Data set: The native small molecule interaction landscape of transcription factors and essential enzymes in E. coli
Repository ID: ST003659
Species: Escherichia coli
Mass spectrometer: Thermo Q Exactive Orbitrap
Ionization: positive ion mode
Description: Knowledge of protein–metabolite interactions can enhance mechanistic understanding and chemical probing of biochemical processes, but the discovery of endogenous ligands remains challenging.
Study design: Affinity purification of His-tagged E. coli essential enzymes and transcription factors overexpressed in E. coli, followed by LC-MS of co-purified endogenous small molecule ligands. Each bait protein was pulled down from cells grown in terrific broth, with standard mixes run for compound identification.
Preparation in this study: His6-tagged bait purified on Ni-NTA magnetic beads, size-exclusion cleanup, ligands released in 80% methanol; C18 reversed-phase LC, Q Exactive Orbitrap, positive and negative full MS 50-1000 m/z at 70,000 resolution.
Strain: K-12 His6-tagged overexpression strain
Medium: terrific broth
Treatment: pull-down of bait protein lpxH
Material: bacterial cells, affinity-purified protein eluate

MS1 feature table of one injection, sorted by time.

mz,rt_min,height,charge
204.247,0.11,2.9e4,-
262.076,0.18,4.8e4,-
238.244,0.18,4.6e4,-
262.882,0.20,4.0e4,-
162.148,0.20,2.4e4,-
273.035,0.24,5.3e4,-
246.023,0.24,2.3e4,-
154.003,0.24,1.8e4,-
116.107,0.26,4.5e4,-
162.906,0.26,2.3e4,-
430.947,0.31,2.5e4,-
127.131,0.31,1.8e4,-
229.120,0.33,4.1e4,-
246.076,0.33,3.8e4,-
208.938,0.33,3.5e4,-
268.248,0.33,3.4e4,-
504.081,0.33,2.8e4,-
204.246,0.35,2.7e4,-
117.987,0.37,1.8e4,-
279.172,0.39,4.7e4,-
184.919,0.39,3.9e4,-
332.146,0.41,4.1e4,-
366.186,0.41,3.2e4,-
134.117,0.43,7.2e4,-
265.707,0.43,3.6e4,-
214.034,0.43,3.1e4,-
242.045,0.43,3.0e4,-
188.018,0.43,2.9e4,-
403.980,0.46,3.6e4,-
443.973,0.46,3.5e4,-
318.900,0.48,3.0e4,-
319.188,0.52,6.6e4,-
125.113,0.54,6.3e4,-
117.147,0.54,5.0e4,-
120.123,0.54,2.6e4,-
248.128,0.56,4.6e4,-
328.852,0.58,3.3e4,-
152.070,0.61,4.0e4,-
403.980,0.61,3.2e4,-
125.113,0.67,5.4e4,-
219.079,0.67,4.1e4,-
337.162,0.67,3.7e4,-
208.938,0.69,3.4e4,-
877.817,0.69,3.2e4,-
273.035,0.73,6.2e4,-
319.167,0.76,3.6e4,-
430.947,0.78,2.6e4,-
196.070,0.78,2.2e4,-
339.007,0.82,6.4e4,-
297.212,0.84,5.2e4,-
365.147,0.84,3.5e4,-
328.852,1.20,7.2e4,-
542.981,1.26,7.6e4,-
499.018,1.26,7.6e4,-
188.029,1.28,5.0e4,-
877.816,1.38,5.2e4,-
117.986,1.38,4.9e4,-
200.104,1.40,5.2e4,-
322.037,1.42,7.3e4,-
531.147,1.46,7.4e4,-
1391.373,1.48,7.7e4,-
164.920,1.48,6.6e4,-
341.995,1.48,5.1e4,-
111.065,1.52,6.7e4,-
112.073,1.52,5.5e4,-
159.149,1.52,5.1e4,-
204.251,1.52,4.9e4,-
317.219,1.54,5.4e4,-
258.216,1.54,5.2e4,-
292.180,1.56,5.8e4,-
118.225,1.56,4.9e4,-
319.189,1.60,6.7e4,-
553.130,1.60,3.7e4,-
118.149,1.62,5.5e4,-
353.207,1.65,7.4e4,-
132.138,1.65,5.7e4,-
224.257,1.65,3.0e4,-
742.754,1.71,4.2e4,-
694.846,1.75,6.7e4,-
342.896,1.75,6.5e4,-
884.791,1.75,5.3e4,-
968.773,1.77,5.0e4,-
442.900,1.79,7.4e4,-
822.790,1.79,4.2e4,-
367.148,1.79,4.1e4,-
1052.754,1.81,5.0e4,-
224.086,1.81,4.4e4,-
327.855,1.81,4.3e4,-
180.901,1.86,4.8e4,-
164.920,1.86,4.3e4,-
932.700,1.88,3.8e4,-
143.154,1.88,3.4e4,-
162.148,1.88,3.2e4,-
185.888,1.90,2.3e4,-
202.216,1.92,4.0e4,-
146.153,1.92,3.3e4,-
111.092,1.92,2.9e4,-
139.987,1.94,3.9e4,-
134.117,1.96,4.5e4,-
204.246,1.96,4.2e4,-
326.858,1.98,6.5e4,-
260.885,2.01,4.7e4,-
363.183,2.03,3.4e4,-
198.039,2.05,3.3e4,-
302.035,2.07,4.6e4,-
192.052,2.09,2.6e4,-
222.962,2.11,4.0e4,-
221.892,2.13,7.7e4,-
219.085,2.16,3.7e4,-
303.103,2.18,4.1e4,-
687.960,2.18,3.3e4,-
220.894,2.20,7.2e4,-
200.980,2.20,6.3e4,-
132.138,2.20,4.9e4,-
322.171,2.20,4.4e4,-
158.986,2.24,7.1e4,-
235.139,2.24,6.5e4,-
396.848,2.26,6.1e4,-
202.083,2.26,4.7e4,-
877.818,2.26,3.9e4,-
235.921,2.28,3.9e4,-
139.988,2.28,3.9e4,-
196.070,2.31,5.5e4,-
462.818,2.31,2.9e4,-
242.028,2.33,6.4e4,-
201.069,2.33,5.1e4,-
283.056,2.35,3.1e4,-
146.925,2.37,5.3e4,-
170.177,2.37,4.3e4,-
218.045,2.37,4.2e4,-
195.066,2.37,3.2e4,-
709.185,2.41,6.4e4,-
134.117,2.41,3.4e4,-
293.243,2.43,6.9e4,-
232.044,2.43,2.9e4,-
204.251,2.48,5.7e4,-
498.014,2.48,4.4e4,-
118.150,2.50,3.9e4,-
176.057,2.52,4.8e4,-
258.023,2.52,3.7e4,-
281.080,2.52,3.3e4,-
146.153,2.58,4.1e4,-
116.107,2.60,4.3e4,-
235.140,2.63,6.3e4,-
198.039,2.63,2.9e4,-
111.092,2.65,4.2e4,-
202.975,2.67,3.6e4,-
164.143,2.67,3.2e4,-
263.069,2.73,4.3e4,-
222.962,2.75,4.9e4,-
282.044,2.75,4.3e4,-
117.986,2.75,3.5e4,-
195.066,2.75,3.3e4,-
273.035,2.78,6.7e4,-
120.132,2.78,2.9e4,-
338.009,2.80,5.1e4,-
281.080,2.80,3.7e4,-
152.070,2.80,3.6e4,-
403.980,2.80,3.5e4,-
295.168,2.82,5.0e4,-
202.083,2.82,3.2e4,-
443.973,2.84,4.4e4,-
258.023,2.84,3.9e4,-
139.987,2.84,3.3e4,-
217.084,2.86,5.2e4,-
184.919,2.86,4.8e4,-
232.044,2.86,4.3e4,-
224.881,2.86,3.9e4,-
414.032,2.86,3.5e4,-
202.216,2.90,5.3e4,-
159.149,2.90,3.6e4,-
132.138,2.93,6.7e4,-
295.168,2.97,5.0e4,-
193.050,2.97,4.0e4,-
117.959,2.99,5.4e4,-
375.139,2.99,4.0e4,-
139.987,3.05,4.6e4,-
575.111,3.07,4.6e4,-
234.076,3.12,3.4e4,-
118.259,3.14,3.5e4,-
273.035,3.16,5.5e4,-
294.170,3.16,5.0e4,-
180.101,3.16,4.7e4,-
146.153,3.16,3.8e4,-
203.242,3.18,6.5e4,-
235.145,3.18,5.7e4,-
238.245,3.22,7.4e4,-
415.131,3.22,5.9e4,-
224.257,3.22,4.1e4,-
240.221,3.25,4.3e4,-
456.121,3.25,3.3e4,-
317.218,3.27,6.3e4,-
553.129,3.29,6.4e4,-
137.115,3.31,5.6e4,-
302.034,3.31,4.6e4,-
202.216,3.35,4.2e4,-
309.168,3.39,6.0e4,-
302.228,3.39,4.3e4,-
184.888,3.39,3.0e4,-
509.140,3.42,5.8e4,-
